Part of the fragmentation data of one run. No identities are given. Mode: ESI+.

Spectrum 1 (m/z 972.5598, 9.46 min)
m/e | abundance
:--- | :---
184.0724 | 49
188.0912 | 101
220.0359 | 74
268.0574 | 44
286.0677 | 41
304.0804 | 44
385.2744 | 143
386.2776 | 46
669.4881 | 999
670.4904 | 516
671.4951 | 133
888.5212 | 64

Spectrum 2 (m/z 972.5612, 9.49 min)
m/e | abundance
:--- | :---
123.0411 | 53
184.0738 | 51
188.0921 | 94
201.1641 | 52
220.0363 | 87
268.0576 | 54
304.0786 | 72
385.2743 | 162
386.2765 | 41
669.4891 | 999
670.4909 | 544
671.4926 | 118
888.5162 | 81
889.5220 | 63

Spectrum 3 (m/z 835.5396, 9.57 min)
m/e | abundance
:--- | :---
184.0731 | 756
384.2902 | 229
385.2926 | 66
694.5190 | 999
695.5229 | 537
696.5258 | 125

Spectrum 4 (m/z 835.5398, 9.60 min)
m/e | abundance
:--- | :---
184.0728 | 999
185.0756 | 73
384.2909 | 139
494.4933 | 69
512.5048 | 50
694.5203 | 566
695.5228 | 274
696.5272 | 74

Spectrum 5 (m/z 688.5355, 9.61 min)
m/e | abundance
:--- | :---
184.0727 | 999
185.0766 | 53
252.2686 | 88
264.2686 | 435
265.2723 | 84
282.2784 | 49
490.4624 | 121
491.4631 | 43
508.4743 | 68

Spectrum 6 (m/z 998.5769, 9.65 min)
m/e | abundance
:--- | :---
188.0910 | 70
220.0365 | 69
304.0787 | 44
695.5035 | 999
696.5073 | 526
697.5108 | 118
914.5340 | 67
915.5383 | 45

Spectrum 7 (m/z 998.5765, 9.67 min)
m/e | abundance
:--- | :---
188.0918 | 90
220.0368 | 69
695.5032 | 999
696.5070 | 535
697.5103 | 139
914.5329 | 78
915.5348 | 44

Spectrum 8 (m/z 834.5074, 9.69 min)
m/e | abundance
:--- | :---
120.9662 | 99
164.0077 | 261
184.0730 | 999
185.0760 | 42
577.5187 | 48
669.4906 | 66
670.4925 | 44
691.4700 | 492
692.4724 | 291
693.4865 | 217
694.5009 | 122
695.5273 | 47
789.4445 | 144
790.4504 | 95
832.4888 | 298
834.4974 | 55

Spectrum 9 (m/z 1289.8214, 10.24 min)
m/e | abundance
:--- | :---
146.9818 | 41
184.0730 | 999
185.0762 | 62
691.4713 | 202
692.4747 | 99
815.4639 | 179
816.4667 | 93
852.5545 | 342
853.5565 | 200
854.5629 | 55
874.5363 | 510
875.5401 | 263
876.5414 | 89

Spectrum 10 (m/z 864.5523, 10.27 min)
m/e | abundance
:--- | :---
98.0959 | 52
184.0732 | 999
185.0757 | 61
196.0731 | 905
197.0766 | 53
691.4713 | 112
692.4738 | 47
815.4620 | 69
852.5550 | 65
864.5530 | 127

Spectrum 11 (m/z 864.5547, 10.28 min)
m/e | abundance
:--- | :---
98.0963 | 41
184.0730 | 999
185.0768 | 60
196.0732 | 880
197.0764 | 60
691.4706 | 106
692.4745 | 50
815.4635 | 46
852.5557 | 45
864.5536 | 123

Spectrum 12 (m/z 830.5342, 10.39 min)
m/e | abundance
:--- | :---
184.0728 | 999
185.0751 | 82
305.2480 | 391
306.2520 | 95
361.2735 | 277
362.2788 | 80
379.2844 | 53
689.5144 | 760
690.5176 | 431
691.5206 | 104
828.5530 | 51

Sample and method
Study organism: Homo sapiens
MS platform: maXis
Preparation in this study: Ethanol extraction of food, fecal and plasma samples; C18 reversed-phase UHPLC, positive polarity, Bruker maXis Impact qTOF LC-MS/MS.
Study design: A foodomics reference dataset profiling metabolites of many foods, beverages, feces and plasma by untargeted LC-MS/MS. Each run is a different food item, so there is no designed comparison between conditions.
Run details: method: C18 RP-UHPLC, positive polarity, Bruker maXis Impact; extract: ethanol; material: anchovies
Title: CIAO C18-LC-MS/MS Positive Polarity
Keywords: fecal, plasma, food
